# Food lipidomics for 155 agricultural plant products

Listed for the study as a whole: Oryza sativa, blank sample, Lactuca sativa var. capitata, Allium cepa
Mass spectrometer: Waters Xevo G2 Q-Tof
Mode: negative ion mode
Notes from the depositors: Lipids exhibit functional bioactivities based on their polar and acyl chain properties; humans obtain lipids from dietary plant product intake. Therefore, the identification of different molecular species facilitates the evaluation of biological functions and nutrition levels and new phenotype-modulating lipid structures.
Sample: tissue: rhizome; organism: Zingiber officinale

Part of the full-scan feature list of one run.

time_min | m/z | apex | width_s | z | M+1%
4.22 | 841.562 | 3.5e2 | 12 | - | -
4.23 | 699.503 | 3.4e2 | 11 | - | -
4.23 | 951.633 | 2.6e2 | 6 | - | -
4.23 | 686.473 | 1.9e2 | 8 | - | -
4.25 | 976.627 | 5.8e2 | 6 | - | -
4.25 | 1587.127 | 5.7e2 | 9 | - | -
4.25 | 975.644 | 5.2e2 | 6 | - | -
4.25 | 1586.145 | 3.3e2 | 7 | - | -
4.25 | 1498.088 | 2.9e2 | 5 | - | -
4.25 | 699.491 | 2.8e2 | 7 | - | -
4.25 | 814.421 | 2.4e2 | 12 | - | -
4.27 | 768.555 | 6.0e2 | 7 | - | -
4.27 | 1587.144 | 5.9e2 | 10 | 1 | 58
4.27 | 863.583 | 5.8e2 | 5 | 1 | 26
4.27 | 820.550 | 4.2e2 | 8 | - | -
4.27 | 842.567 | 2.2e2 | 7 | - | -
4.27 | 1550.120 | 1.6e2 | 9 | - | -
4.28 | 130.040 | 2.6e2 | 7 | - | -
4.30 | 977.639 | 7.9e2 | 6 | 1 | 77
4.30 | 845.584 | 3.1e2 | 7 | - | -
4.30 | 787.431 | 2.4e2 | 7 | - | -
4.32 | 1001.656 | 6.9e2 | 6 | - | -
4.32 | 957.611 | 5.1e2 | 6 | - | -
4.32 | 793.540 | 4.5e2 | 11 | - | -
4.32 | 831.585 | 3.1e2 | 10 | - | -
4.34 | 734.466 | 7.0e2 | 6 | - | -
4.34 | 1003.661 | 4.5e2 | 8 | - | -
4.34 | 1455.022 | 2.2e2 | 7 | - | -
4.34 | 1446.062 | 2.2e2 | 9 | - | -
4.34 | 144.885 | 1.8e2 | 9 | - | -
4.36 | 106.038 | 2.9e2 | 7 | - | -
4.38 | 850.599 | 5.0e2 | 7 | - | -
4.38 | 144.880 | 3.8e2 | 9 | - | -
4.38 | 191.014 | 2.2e2 | 6 | - | -
4.38 | 780.587 | 1.8e2 | 6 | - | -
4.38 | 485.282 | 1.8e2 | 10 | - | -
4.39 | 854.596 | 7.3e2 | 6 | 1 | 41
4.39 | 779.570 | 6.2e2 | 6 | - | -
4.39 | 870.569 | 2.1e2 | 9 | - | -
4.39 | 947.600 | 2.1e2 | 4 | - | -
4.39 | 1033.655 | 1.6e2 | 11 | - | -
4.40 | 838.565 | 3.2e2 | 6 | 1 | 60
4.40 | 1451.023 | 3.1e2 | 4 | - | -
4.40 | 698.471 | 2.8e2 | 7 | - | -
4.40 | 1429.032 | 2.7e2 | 8 | - | -
4.41 | 844.575 | 3.5e2 | 4 | - | -
4.41 | 863.605 | 2.2e2 | 7 | - | -
4.41 | 728.526 | 2.2e2 | 7 | - | -
4.41 | 824.557 | 2.0e2 | 5 | - | -
4.41 | 739.539 | 1.9e2 | 5 | - | -
4.43 | 1103.627 | 6.3e2 | 6 | - | -
4.43 | 778.566 | 5.3e2 | 18 | - | -
4.44 | 756.543 | 3.6e2 | 4 | - | -
4.44 | 766.543 | 3.2e2 | 8 | - | -
4.46 | 670.455 | 5.9e2 | 5 | - | -
4.46 | 1562.138 | 2.5e2 | 7 | - | -
4.46 | 745.552 | 2.2e2 | 11 | - | -
4.46 | 872.575 | 1.8e2 | 12 | - | -
4.48 | 1431.047 | 5.3e2 | 5 | - | -
4.48 | 744.559 | 5.3e2 | 7 | - | -
4.48 | 794.541 | 4.9e2 | 5 | - | -
4.48 | 698.493 | 2.6e2 | 12 | - | -
4.48 | 916.651 | 2.3e2 | 7 | - | -
4.48 | 818.594 | 7.2e2 | 10 | - | -
4.48 | 109.040 | 6.8e2 | 3 | - | -
4.48 | 844.588 | 3.4e2 | 10 | - | -
4.48 | 485.293 | 1.6e2 | 18 | - | -
4.49 | 796.547 | 4.2e2 | 6 | - | -
4.49 | 144.884 | 3.2e2 | 9 | - | -
4.49 | 1017.671 | 1.7e2 | 4 | - | -
4.51 | 884.613 | 7.1e2 | 9 | - | -
4.51 | 1487.131 | 5.3e2 | 5 | - | -
4.51 | 869.594 | 4.2e2 | 10 | - | -
4.51 | 1572.168 | 3.9e2 | 7 | - | -
4.51 | 870.522 | 3.5e2 | 7 | - | -
4.51 | 886.538 | 2.8e2 | 8 | - | -
4.51 | 137.010 | 2.7e2 | 9 | - | -
4.51 | 1468.087 | 2.6e2 | 6 | - | -
4.54 | 1442.081 | 8.1e2 | 6 | - | -
4.54 | 866.566 | 7.0e2 | 9 | - | -
4.54 | 1465.076 | 5.4e2 | 6 | - | -
4.54 | 887.544 | 3.4e2 | 6 | - | -
4.54 | 915.552 | 3.0e2 | 7 | - | -
4.54 | 892.622 | 2.0e2 | 10 | - | -
4.57 | 1036.679 | 3.6e2 | 12 | - | -
4.63 | 856.522 | 1.7e2 | 4 | - | -
4.63 | 693.448 | 7.3e2 | 47 | 1 | 36
4.64 | 669.454 | 7.5e2 | 27 | - | -
4.64 | 828.577 | 7.4e2 | 5 | - | -
4.64 | 844.595 | 5.8e2 | 4 | - | -
4.64 | 670.438 | 3.6e2 | 9 | - | -
4.64 | 944.566 | 3.1e2 | 12 | - | -
4.64 | 1458.065 | 2.8e2 | 2 | 1 | 61
4.65 | 833.594 | 6.8e2 | 5 | - | -
4.65 | 826.550 | 6.0e2 | 6 | - | -
4.65 | 788.581 | 5.9e2 | 4 | - | -
4.65 | 771.567 | 3.1e2 | 4 | - | -
4.65 | 1483.053 | 3.0e2 | 5 | - | -
4.65 | 912.587 | 2.4e2 | 6 | - | -
4.65 | 674.475 | 2.4e2 | 4 | - | -
